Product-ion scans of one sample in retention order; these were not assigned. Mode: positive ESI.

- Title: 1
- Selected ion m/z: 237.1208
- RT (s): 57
mass,RelativeIntensity %
107.0536,11.4
137.0954,16.4
142.0483,19.1
143.0532,11.8
150.0657,44.5
156.9948,13.2
166.0856,37.7
175.0655,22.7
200.0726,15.5
218.0926,100.0

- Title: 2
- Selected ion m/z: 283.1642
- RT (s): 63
mass,RelativeIntensity %
83.0613,15.3
103.0794,8.8
130.0460,14.1
183.1242,10.7
192.1036,10.7
196.0568,11.5
200.0158,11.1
231.1300,9.2
252.1210,10.7
283.1648,100.0

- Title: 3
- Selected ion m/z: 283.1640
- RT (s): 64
mass,RelativeIntensity %
83.0488,8.7
84.0448,9.5
121.1098,14.8
123.0807,11.0
183.1131,10.2
194.1103,8.3
201.0994,8.3
202.0155,10.6
212.0096,8.3
283.1663,100.0

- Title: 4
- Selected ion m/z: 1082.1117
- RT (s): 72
mass,RelativeIntensity %
117.0715,5.1
143.0738,13.5
144.0570,4.1
144.0809,100.0
145.0836,8.3
161.1076,33.8
922.0180,4.3

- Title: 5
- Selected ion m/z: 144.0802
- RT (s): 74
mass,RelativeIntensity %
84.9588,10.9
86.0949,9.1
91.0522,10.2
117.0691,10.6
121.9679,8.3
122.0177,11.3
125.0946,9.4
126.0548,6.0
127.0396,6.4
144.0809,100.0

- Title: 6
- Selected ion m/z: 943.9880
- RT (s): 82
mass,RelativeIntensity %
243.0277,11.5
329.1171,10.6
383.9946,10.6
401.1071,9.8
637.1334,13.2
669.9324,10.2
763.5744,13.2
806.5345,11.9
846.6386,16.2
943.9909,100.0

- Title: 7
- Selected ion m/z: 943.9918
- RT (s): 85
mass,RelativeIntensity %
235.1193,8.8
317.9521,9.6
363.8276,13.4
396.1048,7.7
498.4944,20.7
533.2007,11.9
712.3250,10.3
752.5261,13.0
940.2789,8.4
943.9854,100.0

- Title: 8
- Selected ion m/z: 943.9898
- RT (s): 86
mass,RelativeIntensity %
283.0648,10.7
326.9987,10.7
404.4969,12.3
407.0283,8.0
466.8300,7.3
506.1447,9.6
507.9993,13.4
594.0687,7.3
662.9587,11.9
943.9982,100.0

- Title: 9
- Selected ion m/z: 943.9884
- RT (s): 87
mass,RelativeIntensity %
299.1049,7.5
469.7689,7.5
520.0911,6.0
628.7752,7.2
645.8523,6.9
658.6858,6.9
691.5522,6.0
705.5975,6.6
941.2593,6.0
943.9921,100.0

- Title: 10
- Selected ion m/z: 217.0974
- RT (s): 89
mass,RelativeIntensity %
116.9832,10.9
130.0455,9.7
133.0256,13.0
143.0745,13.0
144.0794,100.0
145.0806,44.1
159.1138,11.3
173.9886,9.7
176.9705,9.7
201.1127,9.7

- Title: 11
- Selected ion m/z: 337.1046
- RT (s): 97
mass,RelativeIntensity %
115.0736,9.1
116.0680,8.4
118.0004,8.1
134.0240,9.8
148.0650,8.1
233.0337,9.8
260.0530,9.8
331.2076,7.7
335.1695,17.5
337.1057,100.0

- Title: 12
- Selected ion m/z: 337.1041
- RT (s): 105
mass,RelativeIntensity %
84.0442,7.1
114.0691,6.8
134.0497,8.8
161.0687,7.1
210.9597,8.8
220.0976,6.8
251.1988,7.8
276.9285,7.5
331.2177,7.8
337.1041,100.0
